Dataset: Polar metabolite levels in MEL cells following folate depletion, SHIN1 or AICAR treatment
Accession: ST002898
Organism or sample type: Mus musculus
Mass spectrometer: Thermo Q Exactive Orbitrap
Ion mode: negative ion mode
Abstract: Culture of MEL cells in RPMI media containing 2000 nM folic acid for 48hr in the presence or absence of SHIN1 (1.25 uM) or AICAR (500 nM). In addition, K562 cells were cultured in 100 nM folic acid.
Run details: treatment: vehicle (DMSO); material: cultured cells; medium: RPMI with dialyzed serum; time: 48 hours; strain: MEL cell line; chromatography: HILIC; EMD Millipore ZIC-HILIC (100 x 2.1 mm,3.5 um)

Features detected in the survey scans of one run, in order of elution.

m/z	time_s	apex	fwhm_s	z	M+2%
141.006	381	9.1e4	71	-	-
255.012	381	6.4e4	38	-	-
153.067	382	1.3e5	16	-	-
327.057	382	7.0e4	35	-	-
229.083	384	4.0e5	45	1	-
366.039	384	8.5e4	33	-	-
255.018	385	3.2e5	67	-	-
148.043	385	9.7e4	20	-	-
373.105	385	7.1e4	13	-	-
163.030	385	6.3e4	29	-	-
236.004	387	6.3e5	75	-	-
154.057	387	3.0e5	22	-	-
165.029	387	1.4e5	58	-	-
178.072	388	8.5e4	25	-	-
425.057	391	6.4e4	55	-	-
335.042	393	7.1e5	69	1	-
260.046	394	5.2e5	42	-	-
334.046	394	1.8e5	56	-	-
186.045	395	7.8e5	36	1	24
139.051	395	2.8e5	14	-	-
115.020	395	1.1e5	46	-	-
89.027	395	8.1e4	23	-	-
157.062	397	4.6e5	16	1	-
212.067	397	3.7e5	16	1	-
266.998	397	1.1e5	48	-	-
228.051	397	9.4e4	52	-	-
90.971	397	8.3e4	101	-	-
192.998	397	7.3e4	39	-	-
280.103	397	7.2e4	17	-	-
199.036	398	1.9e5	65	-	-
209.066	400	9.1e4	86	-	-
222.098	401	2.1e5	16	-	-
309.046	401	2.1e5	42	-	-
253.031	406	1.5e5	52	-	-
354.068	406	1.0e5	52	-	-
361.057	407	9.0e4	20	-	-
362.053	409	3.1e5	25	-	-
334.058	413	3.8e5	22	-	-
155.001	414	4.1e5	78	-	-
333.062	414	1.2e5	25	-	-
